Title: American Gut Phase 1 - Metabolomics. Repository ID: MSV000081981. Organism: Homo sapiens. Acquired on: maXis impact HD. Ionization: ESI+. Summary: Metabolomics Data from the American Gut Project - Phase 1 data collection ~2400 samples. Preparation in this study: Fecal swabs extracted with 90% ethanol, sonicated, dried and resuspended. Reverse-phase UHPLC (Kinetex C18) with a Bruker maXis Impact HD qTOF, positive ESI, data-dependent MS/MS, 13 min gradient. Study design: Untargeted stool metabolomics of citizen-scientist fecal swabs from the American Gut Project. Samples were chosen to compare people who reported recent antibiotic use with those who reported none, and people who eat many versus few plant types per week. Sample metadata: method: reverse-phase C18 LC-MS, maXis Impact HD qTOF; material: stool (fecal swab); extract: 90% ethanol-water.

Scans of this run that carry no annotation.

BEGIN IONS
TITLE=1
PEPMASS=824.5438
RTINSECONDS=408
255.2357 4
256.2366 3
257.2426 1
291.2350 1
820.5923 3
821.4744 2
824.5439 100
END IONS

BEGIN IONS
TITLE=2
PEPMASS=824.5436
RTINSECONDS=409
255.2338 2
595.3251 3
767.4808 1
820.5851 2
821.5146 2
822.5167 2
824.5439 100
END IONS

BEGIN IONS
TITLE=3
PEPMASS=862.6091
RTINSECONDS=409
89.0605 19
133.0851 7
177.1148 6
232.1251 4
255.2312 100
256.2347 29
257.2363 6
623.3753 5
845.5980 5
846.5828 4
859.4956 5
859.5314 5
860.5031 5
862.6102 79
END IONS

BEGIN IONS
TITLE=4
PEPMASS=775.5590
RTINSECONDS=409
87.0435 1
89.0582 5
133.0856 6
177.1114 3
255.1825 1
255.2314 100
256.2337 16
257.2398 2
299.2482 1
353.2227 1
757.5353 5
758.5336 3
772.5115 2
775.5618 18
END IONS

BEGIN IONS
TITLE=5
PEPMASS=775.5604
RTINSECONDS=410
87.0417 2
89.0582 4
133.0847 5
177.1123 4
255.2319 100
256.2343 14
257.2406 2
299.2574 2
551.3024 3
552.3087 1
757.5358 7
758.5255 3
771.4420 2
775.5619 24
END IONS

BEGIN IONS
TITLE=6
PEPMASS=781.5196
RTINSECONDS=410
779.5138 100
781.5190 10
END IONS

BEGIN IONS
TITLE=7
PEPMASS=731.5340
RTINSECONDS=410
89.0585 5
133.0849 6
175.1444 1
177.1147 2
253.2164 2
255.2320 100
256.2345 19
257.2394 3
507.2762 3
712.5878 1
713.5044 8
713.6007 1
714.5111 2
731.5327 17
END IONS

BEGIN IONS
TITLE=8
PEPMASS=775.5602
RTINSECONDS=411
89.0591 8
133.0840 14
175.0977 2
177.1133 3
234.1830 2
255.2313 100
256.2344 18
257.2360 3
299.2596 2
551.3060 2
757.5320 5
771.4744 2
772.4503 2
775.5609 20
END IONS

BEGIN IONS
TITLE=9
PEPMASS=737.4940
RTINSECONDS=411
507.2779 1
735.4871 100
737.4961 10
END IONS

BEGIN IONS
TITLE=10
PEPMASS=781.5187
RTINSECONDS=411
551.3094 1
779.5128 100
781.5184 10
END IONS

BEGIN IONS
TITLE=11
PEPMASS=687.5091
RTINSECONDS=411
89.0602 5
133.0849 8
177.1111 3
255.2318 100
256.2358 14
257.2365 3
265.1640 1
299.2543 1
463.2492 3
481.2645 1
669.4761 9
670.4804 3
685.3904 1
687.5085 17
END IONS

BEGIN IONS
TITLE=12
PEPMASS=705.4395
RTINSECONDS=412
177.1124 4
184.0740 8
255.2318 7
358.2119 4
437.2327 5
462.7901 4
560.3971 4
647.4337 9
701.4356 8
701.9599 4
702.4498 15
703.4318 4
703.9375 6
705.4397 100
END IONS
